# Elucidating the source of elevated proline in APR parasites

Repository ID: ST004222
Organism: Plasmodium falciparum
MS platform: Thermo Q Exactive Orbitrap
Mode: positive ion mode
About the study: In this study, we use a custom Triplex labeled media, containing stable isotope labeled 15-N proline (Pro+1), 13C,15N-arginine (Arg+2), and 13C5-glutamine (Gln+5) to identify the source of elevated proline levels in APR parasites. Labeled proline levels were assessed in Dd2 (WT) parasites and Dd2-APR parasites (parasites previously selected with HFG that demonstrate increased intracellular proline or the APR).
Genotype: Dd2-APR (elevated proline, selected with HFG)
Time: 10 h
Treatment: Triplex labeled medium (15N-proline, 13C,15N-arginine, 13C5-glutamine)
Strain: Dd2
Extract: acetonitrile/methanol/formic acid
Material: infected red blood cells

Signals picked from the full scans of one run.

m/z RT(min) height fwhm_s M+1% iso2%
636.557 1.50 5.5e6 4 44 -
660.557 1.50 4.8e6 3 45 -
663.454 1.50 4.1e6 3 49 12
662.572 1.50 3.2e6 4 46 -
341.305 1.50 3.2e6 4 21 3
640.588 1.50 2.9e6 3 44 10
603.535 1.50 2.2e6 4 43 -
643.529 1.50 1.9e6 3 43 -
658.541 1.50 1.8e6 4 47 -
577.520 1.50 1.6e6 4 41 10
617.514 1.50 1.5e6 7 - -
601.520 1.50 9.9e5 5 42 -
664.588 1.50 9.2e5 3 39 -
641.513 1.50 9.1e5 3 43 -
118.065 1.50 9.1e5 1 - -
619.531 1.50 8.7e5 4 41 -
339.290 1.50 8.3e6 3 22 2
337.274 1.50 1.9e6 4 23 -
219.175 1.50 3.7e6 4 17 -
313.274 1.50 3.5e6 4 22 3
634.541 1.50 3.3e6 4 44 -
612.557 1.50 2.8e6 3 43 10
610.541 1.51 2.2e6 4 39 -
632.526 1.51 1.2e6 5 39 -
536.166 1.51 1.0e6 5 46 27
72.701 1.51 8.1e5 5 - -
70.810 1.51 1.8e6 1 - -
70.922 1.52 8.7e5 2 - -
118.065 1.53 8.4e5 1 - -
637.306 1.54 7.0e7 6 37 8
654.333 1.54 3.9e7 6 37 8
70.810 1.54 3.1e6 5 - -
72.702 1.54 1.8e6 6 - -
70.922 1.54 1.1e6 5 - -
371.102 1.55 1.3e6 5 27 -
531.275 1.56 1.4e6 5 33 9
100.076 1.58 8.6e6 2 - -
149.024 1.60 1.5e6 8 9 -
163.076 1.61 1.0e6 4 12 -
531.409 1.63 1.2e6 4 35 -
